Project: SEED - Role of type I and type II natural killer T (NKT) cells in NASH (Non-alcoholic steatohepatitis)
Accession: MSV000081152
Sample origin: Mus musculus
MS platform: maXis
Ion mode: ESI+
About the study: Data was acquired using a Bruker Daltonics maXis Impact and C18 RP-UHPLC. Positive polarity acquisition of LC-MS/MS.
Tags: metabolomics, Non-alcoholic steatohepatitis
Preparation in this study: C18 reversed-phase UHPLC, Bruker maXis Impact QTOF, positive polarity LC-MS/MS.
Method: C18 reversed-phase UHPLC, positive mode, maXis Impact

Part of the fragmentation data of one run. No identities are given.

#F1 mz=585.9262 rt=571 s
MZ	INTENSITY [%]
157.1279	100
215.1690	32
226.9589	29
565.4024	47
565.9130	33
582.3829	30
582.8907	73
583.4250	38

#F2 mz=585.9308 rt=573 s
MZ	INTENSITY [%]
90.9801	44
99.0835	38
117.0924	42
157.1266	63
184.8970	100
226.9609	44
242.8569	42
559.8893	42
565.4013	93
582.3920	43
582.8939	83

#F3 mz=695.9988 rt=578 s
MZ	INTENSITY [%]
59.0525	5
87.0467	100
88.0516	11
117.0968	11
145.0922	5
175.1362	8
203.1327	19
204.1380	5
216.9245	6
233.1860	10
261.1744	10
291.2221	5
341.2095	6
359.2203	5
591.4007	5
675.4746	16
675.9808	8
676.4764	7

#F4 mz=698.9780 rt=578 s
MZ	INTENSITY [%]
87.0471	25
88.0507	3
145.0913	3
175.1429	2
184.0784	5
203.1326	4
229.1510	2
261.1816	5
341.2117	3
399.2474	3
417.2619	2
475.3074	2
533.3546	2
591.3884	3
649.4428	3
675.4678	5
675.9763	3
698.9788	100

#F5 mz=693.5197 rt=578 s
MZ	INTENSITY [%]
87.0473	100
117.0947	14
145.0903	11
157.1275	6
200.1283	7
203.1341	25
226.9635	9
261.1759	7
284.8218	5
319.2268	6
341.2055	9
417.2591	9
675.4731	9
675.9752	6
690.4719	9
691.4810	13

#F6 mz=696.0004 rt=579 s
MZ	INTENSITY [%]
81.0331	6
87.0472	100
117.0958	18
145.0899	9
175.1362	7
200.1304	5
203.1353	24
229.1530	7
233.1830	6
319.2229	5
341.2108	5
359.2174	7
417.2626	6
475.3087	5
675.4740	12
675.9778	11
676.4714	7
692.4887	4

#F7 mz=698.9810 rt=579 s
MZ	INTENSITY [%]
87.0468	23
88.0509	2
117.0949	2
145.0918	2
184.0813	2
200.1288	4
203.1352	4
261.1799	3
341.2067	5
359.2146	2
399.2420	2
417.2561	2
475.3008	4
646.4473	2
675.4719	6
676.4727	2
676.9821	2
698.9789	100

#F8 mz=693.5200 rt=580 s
MZ	INTENSITY [%]
87.0471	100
117.0948	21
145.0909	5
175.1387	9
200.1302	6
203.1351	37
226.9606	7
233.1846	8
255.1641	6
261.1794	11
417.2620	10
444.7898	6
475.3046	6
533.3533	5
649.4373	9
675.4754	5
690.4713	6
691.4817	16

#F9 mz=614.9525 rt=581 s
MZ	INTENSITY [%]
87.0472	31
99.0858	20
157.1258	63
215.1737	24
226.9583	28
362.8355	27
522.7631	21
588.4286	21
594.4313	53
594.9247	25
611.4175	54
611.9117	100
612.4174	44

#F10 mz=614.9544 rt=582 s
MZ	INTENSITY [%]
87.0471	26
99.0826	56
115.0780	30
157.1271	100
215.1729	27
295.1911	21
362.8396	25
371.2548	25
402.8266	19
588.4122	22
594.4236	42
594.9202	43
611.4127	63
611.9111	99
612.4127	52
613.4379	24

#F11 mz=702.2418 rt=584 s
MZ	INTENSITY [%]
184.0810	18
223.0719	38
225.0502	16
226.9588	12
285.0213	23
297.0917	15
299.0732	52
355.0826	96
356.0838	32
357.0810	13
359.0421	35
360.0446	13
371.1125	24
429.1004	21
698.4792	33
698.9820	100
699.4799	49
699.9815	20

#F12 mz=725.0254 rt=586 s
MZ	INTENSITY [%]
87.0478	100
117.0967	13
145.0934	10
175.1409	13
226.9598	10
229.1557	14
261.1776	16
319.2228	11
341.1983	10
371.2513	10
389.2664	12
417.2603	9
475.2885	10
705.0035	14
707.4847	9

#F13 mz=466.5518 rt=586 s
MZ	INTENSITY [%]
133.0885	6
184.8972	8
344.8268	7
466.5524	100

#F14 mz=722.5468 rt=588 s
MZ	INTENSITY [%]
87.0476	100
117.0948	25
145.0918	10
157.1268	7
175.1407	14
200.1316	11
203.1365	37
216.9317	10
226.9609	9
233.1859	8
261.1808	12
313.2110	6
341.2055	13
359.2181	7
399.2464	7
417.2613	12
457.2945	6
475.2993	8

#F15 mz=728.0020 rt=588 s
MZ	INTENSITY [%]
81.0351	5
87.0473	23
200.1296	4
203.1355	7
229.1504	2
261.1767	3
341.2081	3
417.2624	4
475.3032	3
704.5015	4
704.9927	4
707.4776	3
724.8452	9
725.1758	8
725.5189	10
725.8536	7
726.1932	4
728.0029	100

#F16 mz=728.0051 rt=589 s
MZ	INTENSITY [%]
87.0474	34
145.0902	3
200.1282	3
203.1357	9
229.1516	2
261.1800	4
319.2264	4
341.2070	4
417.2607	4
591.3965	2
704.4976	5
705.0010	4
724.8414	5
725.1784	8
725.5159	6
725.8581	5
726.1993	3
728.0059	100

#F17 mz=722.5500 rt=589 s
MZ	INTENSITY [%]
87.0479	100
88.0509	11
117.0954	24
145.0915	13
175.1394	9
200.1298	11
203.1348	22
229.1523	7
233.1844	14
261.1813	12
341.2048	11
417.2599	10
475.3068	10
538.5338	7
539.5468	15
540.5485	7
591.3984	8
707.4924	7

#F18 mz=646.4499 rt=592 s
MZ	INTENSITY [%]
99.0847	4
157.1295	14
215.1706	3
429.2983	3
623.4522	5
624.4472	2
646.4534	100

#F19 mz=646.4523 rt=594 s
MZ	INTENSITY [%]
157.1270	13
226.9564	3
353.2451	4
371.2529	5
623.4407	4
623.9501	5
643.4533	3
646.4521	100

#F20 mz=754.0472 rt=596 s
MZ	INTENSITY [%]
87.0464	100
117.0937	16
145.0892	13
157.1234	8
175.1397	10
203.1332	25
216.9308	11
226.9624	9
229.1502	10
233.1804	12
261.1763	22
417.2555	12
475.2990	10
533.3517	11
591.3945	7

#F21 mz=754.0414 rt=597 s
MZ	INTENSITY [%]
87.0468	100
88.0509	5
117.0945	15
145.0884	5
175.1402	7
200.1267	8
203.1343	28
226.9591	8
229.1458	5
233.1827	7
261.1793	12
341.2072	6
417.2598	6
475.3038	6
649.4245	4
733.5149	7
734.0172	5
754.0490	4

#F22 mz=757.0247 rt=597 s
MZ	INTENSITY [%]
87.0469	24
88.0501	2
145.0908	4
200.1253	4
203.1344	9
204.1406	2
226.9564	2
229.1495	4
261.1797	5
319.2187	2
341.2082	4
417.2600	4
475.3082	3
707.4795	2
733.5166	3
734.0212	2
754.0394	3
757.0219	100

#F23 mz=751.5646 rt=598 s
MZ	INTENSITY [%]
87.0474	100
88.0500	6
117.0936	15
145.0888	10
157.1254	5
175.1364	8
200.1278	10
203.1344	44
229.1494	6
233.1853	7
258.1726	6
261.1775	15
319.2214	10
341.2078	5
417.2560	9
533.3454	6
733.5207	5
748.5220	7

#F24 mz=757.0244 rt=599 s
MZ	INTENSITY [%]
87.0472	29
88.0507	2
117.0941	3
145.0923	4
200.1280	5
203.1339	10
229.1476	3
261.1791	4
319.2216	3
359.2171	2
417.2628	3
475.3033	2
533.3428	2
591.3950	2
733.5176	4
734.0101	3
754.5472	2
757.0223	100

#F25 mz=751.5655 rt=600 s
MZ	INTENSITY [%]
81.0337	5
87.0470	100
117.0962	16
145.0894	4
175.1365	10
200.1289	10
203.1346	24
261.1786	9
319.2224	6
359.2122	4
417.2592	7
475.3076	5
591.3942	7
707.4737	5
733.5107	5
748.5146	6

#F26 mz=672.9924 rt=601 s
MZ	INTENSITY [%]
87.0468	24
157.1271	47
215.1741	13
669.4489	100
669.9576	97
670.4612	39
670.9593	15
671.4786	14

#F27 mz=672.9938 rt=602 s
MZ	INTENSITY [%]
87.0466	20
117.0940	28
157.1278	79
158.1344	17
206.1479	15
652.4770	16
669.4510	100
669.9542	87
670.4547	40
670.9592	26

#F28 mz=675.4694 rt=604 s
MZ	INTENSITY [%]
87.0475	4
99.0861	3
115.0797	2
117.0960	2
135.1243	2
157.1260	9
158.1309	2
215.1726	4
339.2799	2
353.2346	3
357.2923	11
358.2883	2
371.2445	3
652.4771	4
652.9698	4
653.4681	3
661.4722	2
675.4719	100

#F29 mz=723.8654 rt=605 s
MZ	INTENSITY [%]
87.0457	100
117.0944	47
145.0892	28
175.1398	25
200.1284	23
216.9323	25
226.9621	21
380.2595	25
389.2679	33
438.8076	26
447.3062	42
467.3295	28
496.3449	26
505.3531	45
563.3927	36
621.4383	50
679.4903	22
721.6226	27

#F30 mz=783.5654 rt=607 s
MZ	INTENSITY [%]
87.0473	100
88.0515	7
99.0843	5
117.0933	13
145.0920	15
157.1279	5
175.1402	8
200.1276	13
203.1366	29
255.1681	6
261.1796	12
319.2203	8
341.2032	6
417.2607	8
725.8634	6
762.5443	7
763.0419	9
783.5699	9

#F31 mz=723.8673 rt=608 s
MZ	INTENSITY [%]
87.0461	100
99.0827	29
117.0938	36
175.1411	47
203.1339	37
233.1825	30
417.2609	26
438.3011	36
438.8069	27
447.3055	43
467.3315	34
496.3518	27
525.3645	24
554.3940	27
563.4033	30
621.4439	35
679.4792	29
721.6183	37

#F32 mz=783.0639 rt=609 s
MZ	INTENSITY [%]
87.0471	100
88.0510	5
117.0946	11
145.0903	14
157.1265	5
175.1374	6
200.1284	12
203.1352	25
233.1824	7
261.1788	13
319.2227	6
341.2048	6
417.2567	6
475.3075	6
591.3967	5
762.5421	6
763.0485	5
783.0667	6

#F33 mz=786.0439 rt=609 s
MZ	INTENSITY [%]
87.0472	31
145.0896	2
157.1274	2
200.1293	5
203.1353	9
204.1385	2
229.1504	2
261.1780	3
417.2622	4
533.3401	2
707.4743	2
762.5380	4
763.0388	2
763.5427	2
765.5204	3
783.0731	3
783.5764	3
786.0444	100

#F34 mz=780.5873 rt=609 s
MZ	INTENSITY [%]
81.0327	5
87.0470	100
99.0835	7
117.0939	22
145.0911	10
175.1385	8
200.1271	10
203.1344	41
233.1806	9
258.1722	6
261.1807	15
319.2201	9
341.2107	6
417.2605	8
475.3036	7
533.3463	6
591.3947	6
765.5170	7

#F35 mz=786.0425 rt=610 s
MZ	INTENSITY [%]
81.0340	3
87.0471	29
88.0511	3
145.0916	4
157.1290	2
200.1278	5
203.1348	9
229.1519	3
261.1809	4
417.2586	3
533.3499	4
591.3906	2
762.5354	4
763.0489	2
765.5209	2
783.0600	2
783.5549	2
786.0446	100

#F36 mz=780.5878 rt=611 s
MZ	INTENSITY [%]
87.0467	100
99.0846	6
117.0942	15
145.0909	18
175.1381	14
200.1298	17
203.1348	41
233.1821	10
255.1645	7
261.1778	16
341.2029	9
355.0804	9
417.2560	11
475.3071	7
533.3456	7
707.4759	7
762.5358	7
765.5226	6

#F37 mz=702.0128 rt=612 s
MZ	INTENSITY [%]
99.0839	17
115.0807	10
157.1263	39
158.9673	11
206.1485	13
215.1709	21
226.9573	32
233.1848	16
355.0804	8
681.4969	9
698.4734	75
698.9756	100
699.4827	56
699.9830	11
700.4924	14

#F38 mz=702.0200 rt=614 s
MZ	INTENSITY [%]
99.0828	13
117.0928	11
157.1278	63
158.1330	12
177.1245	16
226.9562	36
233.1824	9
429.3016	8
429.3442	10
676.4851	8
698.4701	100
698.9753	86
699.4788	58
699.9789	11

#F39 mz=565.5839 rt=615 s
MZ	INTENSITY [%]
90.9789	7
158.9688	8
226.9595	12
281.3059	13
282.2878	100
283.2921	19
299.3165	30
300.3197	4
309.3358	11
310.3205	90
311.3241	24
327.3477	24
328.3519	5
429.3433	5
562.3458	6
563.3765	6
565.5836	9

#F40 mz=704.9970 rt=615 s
MZ	INTENSITY [%]
87.0467	6
115.0782	5
157.1289	24
158.1304	5
158.9703	4
177.1212	3
202.1536	3
206.1470	4
216.9291	7
226.9589	10
669.4504	5
681.4882	9
681.9910	5
704.9949	100

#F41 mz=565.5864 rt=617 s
MZ	INTENSITY [%]
90.9785	4
158.9692	13
226.9597	10
281.3046	15
282.2893	100
283.2911	19
299.3170	20
300.3233	5
309.3376	14
310.3206	89
311.3250	28
327.3476	24
328.3494	7
429.3408	4
562.3441	8
563.3965	9
565.5799	7

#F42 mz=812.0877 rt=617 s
MZ	INTENSITY [%]
87.0472	100
99.0841	5
117.0951	19
145.0907	14
157.1289	4
175.1407	16
200.1268	18
203.1345	32
204.1393	7
229.1486	7
261.1803	21
319.2221	7
341.2047	5
399.2513	6
475.3027	7
533.3466	5
791.5598	7
812.0851	11

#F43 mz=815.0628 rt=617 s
MZ	INTENSITY [%]
87.0471	25
99.0827	2
145.0909	4
157.1298	2
200.1285	5
203.1340	7
216.9313	2
229.1516	2
261.1816	3
319.2219	2
341.2037	2
417.2593	3
533.3488	2
707.4725	2
765.5186	2
812.0822	2
812.5897	2
815.0643	100

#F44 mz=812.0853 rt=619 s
MZ	INTENSITY [%]
81.0328	7
87.0466	100
88.0505	8
99.0835	7
117.0948	16
145.0918	16
175.1408	9
200.1286	24
203.1342	45
229.1503	11
233.1814	9
261.1806	18
319.2248	12
399.2497	8
417.2624	15
791.5609	8
792.0575	6
812.0907	18

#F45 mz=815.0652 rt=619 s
MZ	INTENSITY [%]
81.0343	2
87.0471	21
145.0901	3
200.1283	6
203.1329	11
229.1515	3
258.1747	2
261.1782	4
399.2451	2
417.2617	3
475.3042	2
649.4332	2
791.5613	2
792.0661	2
812.0828	2
812.5856	3
813.0987	2
815.0656	100

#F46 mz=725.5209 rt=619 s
MZ	INTENSITY [%]
87.0465	10
117.0939	16
157.1259	9
175.1394	12
226.9591	11
380.2600	10
389.2646	12
409.2832	18
438.3025	15
447.3042	12
467.3273	10
496.3530	11
505.3470	11
563.3937	9
621.4479	8
679.4914	12
680.4880	9
725.5217	100

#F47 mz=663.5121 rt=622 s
MZ	INTENSITY [%]
90.9800	4
158.9689	8
226.9615	15
421.2783	16
422.2857	7
457.3470	6
576.4715	13
577.4844	5
661.4594	6
661.8028	5
663.5132	100

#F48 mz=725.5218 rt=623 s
MZ	INTENSITY [%]
87.0471	22
99.0832	11
117.0954	13
157.1265	16
216.9287	11
226.9610	15
380.2578	14
389.2605	11
409.2794	13
438.3056	21
447.3030	13
467.3221	16
496.3463	11
505.3484	15
563.3954	10
612.4373	9
621.4445	15
725.5206	100

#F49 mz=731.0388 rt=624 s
MZ	INTENSITY [%]
87.0461	12
99.0834	28
115.0788	12
117.0950	12
157.1266	72
158.1321	8
158.9711	10
177.1242	8
215.1710	25
226.9591	24
233.1845	14
429.2994	11
711.0291	8
727.4959	64
727.9976	100
728.4996	52
729.0046	10
729.4921	10

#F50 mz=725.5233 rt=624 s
MZ	INTENSITY [%]
87.0467	21
99.0819	13
117.0963	11
157.1284	18
175.1388	14
216.9274	11
313.2101	10
409.2821	14
438.2991	16
447.3052	16
467.3218	14
496.3415	12
505.3569	12
554.3868	9
563.3948	16
621.4409	9
679.4777	15
725.5217	100

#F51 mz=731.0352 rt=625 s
MZ	INTENSITY [%]
87.0460	20
99.0830	17
117.0947	18
157.1278	88
206.1465	8
215.1710	18
216.9269	8
226.9593	19
233.1823	9
698.4817	10
710.5114	13
711.0162	12
711.5306	10
727.4980	70
727.9981	100
728.5014	49
729.0068	17
729.5105	12

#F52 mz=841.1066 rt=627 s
MZ	INTENSITY [%]
81.0338	6
87.0470	100
117.0945	17
145.0901	10
175.1383	9
200.1256	22
203.1349	43
204.1390	9
216.9301	7
226.9590	7
229.1513	17
233.1798	10
258.1730	10
261.1770	22
319.2233	10
457.2873	7
821.0975	6
841.1037	12

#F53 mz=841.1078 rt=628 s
MZ	INTENSITY [%]
87.0465	100
88.0509	9
117.0951	18
145.0901	16
175.1381	7
200.1277	14
203.1338	31
226.9611	7
229.1497	8
233.1816	9
261.1777	16
319.2213	9
341.2081	8
417.2623	9
475.3038	8
533.3539	7
820.5727	7
841.1100	16

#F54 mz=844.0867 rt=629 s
MZ	INTENSITY [%]
87.0468	23
145.0909	5
157.1292	2
200.1275	6
203.1350	7
226.9580	1
229.1478	3
258.1729	2
261.1765	4
319.2206	2
399.2475	1
417.2647	1
649.4318	2
765.5228	2
841.1105	3
841.6035	6
842.1047	3
844.0864	100

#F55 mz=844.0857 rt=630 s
MZ	INTENSITY [%]
81.0341	2
87.0473	25
99.0824	1
145.0903	3
200.1281	5
203.1347	8
261.1778	4
341.2016	2
359.2129	2
417.2589	3
475.3070	2
533.3420	2
821.0784	2
823.5627	2
841.1085	3
841.6064	5
842.1096	3
844.0850	100

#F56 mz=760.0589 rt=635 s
MZ	INTENSITY [%]
87.0481	15
99.0852	41
115.0794	20
117.0942	14
157.1272	85
175.1376	15
177.1256	11
206.1467	13
215.1725	19
216.9276	16
218.9277	15
226.9590	17
273.2135	16
756.5179	100
757.0183	98
757.5172	77
758.0260	39
758.5211	20

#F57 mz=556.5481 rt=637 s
MZ	INTENSITY [%]
90.9797	6
158.9686	5
216.9302	6
254.2569	16
254.2923	7
266.2928	58
267.2972	9
284.3037	83
285.3085	18
302.3162	14
326.3141	5
520.5228	32
521.5294	13
538.5353	100
539.5401	46
540.5427	7
553.3661	6
553.8666	7

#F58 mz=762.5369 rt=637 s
MZ	INTENSITY [%]
90.9807	3
99.0817	6
157.1281	19
158.1312	3
158.9706	3
177.1250	3
215.1722	6
216.9274	4
226.9590	8
235.1683	3
353.2407	3
371.2522	4
411.2882	3
471.3624	4
739.5471	3
744.5292	4
759.5436	4
762.5365	100

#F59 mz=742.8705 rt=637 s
MZ	INTENSITY [%]
81.0329	22
87.0459	100
117.0955	27
145.0898	12
157.1098	12
157.1265	17
175.1389	16
203.1344	37
261.1823	14
380.2569	18
389.2635	14
409.2902	14
471.3539	14
563.3993	13
578.5242	45
579.5371	12
728.8506	13
729.1830	17

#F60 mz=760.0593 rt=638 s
MZ	INTENSITY [%]
87.0487	6
99.0843	17
157.1269	34
158.1329	8
158.9702	8
215.1720	10
216.9292	16
218.9261	11
226.9589	14
371.2555	6
727.4927	7
739.5253	10
740.0403	7
756.5188	52
757.0212	100
757.5176	39
758.0181	14

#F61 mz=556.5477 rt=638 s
MZ	INTENSITY [%]
158.9690	6
226.9570	5
254.2555	17
254.2932	6
266.2936	46
267.2981	10
284.3033	88
285.3082	14
302.3163	12
326.3158	8
520.5236	36
521.5264	15
538.5370	100
539.5381	34
540.5465	13
553.3680	11
553.8660	8
556.5443	9

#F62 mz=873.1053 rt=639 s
MZ	INTENSITY [%]
81.0334	2
87.0468	20
145.0904	3
200.1274	6
203.1355	10
204.1378	2
226.9589	2
258.1693	2
261.1778	4
319.2204	2
341.2079	1
417.2563	2
457.2946	2
475.2992	2
870.1263	3
870.6281	5
871.1274	2
873.1080	100

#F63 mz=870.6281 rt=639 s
MZ	INTENSITY [%]
87.0464	100
117.0933	7
145.0903	14
175.1374	11
200.1268	20
203.1345	46
204.1397	10
226.9556	14
229.1486	14
258.1731	7
261.1783	10
319.2221	8
341.2057	8
399.2444	5
417.2620	7
707.4722	7
867.5874	5
870.6210	13

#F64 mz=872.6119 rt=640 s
MZ	INTENSITY [%]
87.0469	22
145.0894	3
157.1290	1
200.1280	7
203.1333	9
226.9597	3
229.1503	2
261.1784	2
319.2244	2
341.2040	2
417.2621	2
475.3083	2
649.4302	1
707.4764	2
765.5239	1
870.1180	4
870.6307	4
872.6066	100

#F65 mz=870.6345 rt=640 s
MZ	INTENSITY [%]
87.0468	100
88.0501	7
117.0933	14
145.0906	11
175.1360	11
200.1270	29
203.1346	46
204.1361	7
226.9585	12
233.1844	10
258.1727	6
261.1740	11
319.2273	11
341.2051	9
417.2564	7
591.3870	7
786.0457	8
870.6324	23

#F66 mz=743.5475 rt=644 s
MZ	INTENSITY [%]
87.0457	100
115.0783	26
117.0936	57
157.1282	27
175.1386	41
203.1347	41
216.9297	46
261.1808	27
380.7540	26
389.2591	26
409.2801	73
438.2953	25
447.3061	38
467.3245	36
481.3341	27
496.3518	29
505.3494	40
679.4706	31

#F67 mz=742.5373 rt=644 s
MZ	INTENSITY [%]
87.0460	100
117.0948	88
175.1361	68
186.1300	37
203.1341	48
216.9301	35
233.1822	51
389.2617	59
409.2829	51
417.2611	35
438.3048	56
447.3078	51
467.3198	43
467.8199	38
505.3429	56
563.3931	41
621.4368	52
679.4850	50

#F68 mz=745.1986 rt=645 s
MZ	INTENSITY [%]
87.0471	17
117.0953	9
175.1365	13
203.1343	11
216.9310	10
380.2596	8
389.2582	12
409.2734	9
438.3061	14
447.3027	9
467.3231	8
496.3425	9
525.3676	8
563.3986	8
621.4382	10
737.5320	8
738.5229	8
745.2009	100

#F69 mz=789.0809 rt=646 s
MZ	INTENSITY [%]
90.9786	8
99.0834	17
117.0946	8
157.1282	66
158.1303	13
158.9680	9
175.1397	11
215.1713	15
216.9281	18
226.9582	21
744.8613	10
764.2078	10
785.5366	82
785.9304	9
786.0396	100
786.5433	77
787.0551	19
787.5524	10

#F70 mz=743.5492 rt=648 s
MZ	INTENSITY [%]
87.0454	100
117.0939	78
175.1385	39
200.1290	34
216.9295	42
233.1799	61
409.2779	65
409.7848	40
438.2955	66
447.3062	35
467.3278	50
496.3463	43
525.3678	49
554.3944	33
583.4088	40
621.4371	35
679.4848	37
742.0120	33

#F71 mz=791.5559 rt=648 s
MZ	INTENSITY [%]
81.0340	2
87.0456	3
99.0826	6
157.1267	18
177.1290	3
206.1454	6
215.1723	2
216.9295	10
226.9547	7
273.2128	3
352.9074	3
371.2471	4
485.3698	3
486.3694	3
756.5095	3
757.0134	2
791.5576	100

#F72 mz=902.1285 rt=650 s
MZ	INTENSITY [%]
87.0469	18
99.0829	2
117.0935	3
145.0884	4
200.1274	4
203.1340	8
226.9561	3
233.1773	3
258.1700	3
261.1747	4
319.2186	2
341.2056	2
417.2553	3
899.1441	4
899.3131	2
899.6464	7
900.1422	4
902.1263	100

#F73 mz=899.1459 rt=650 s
MZ	INTENSITY [%]
87.0466	100
117.0915	13
145.0897	18
175.1350	15
200.1278	25
201.1307	10
203.1330	50
204.1389	10
226.9567	16
229.1473	12
233.1811	12
258.1711	13
261.1794	10
319.2186	12
341.2018	11
417.2565	10
881.6036	9
899.1465	29

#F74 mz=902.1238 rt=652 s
MZ	INTENSITY [%]
87.0468	22
145.0891	4
200.1281	9
203.1337	8
226.9580	3
229.1520	5
233.1792	2
258.1701	2
261.1793	3
309.2865	2
399.2513	2
417.2606	2
823.5696	2
899.1459	5
899.3170	2
899.6407	5
900.1390	4
902.1277	100
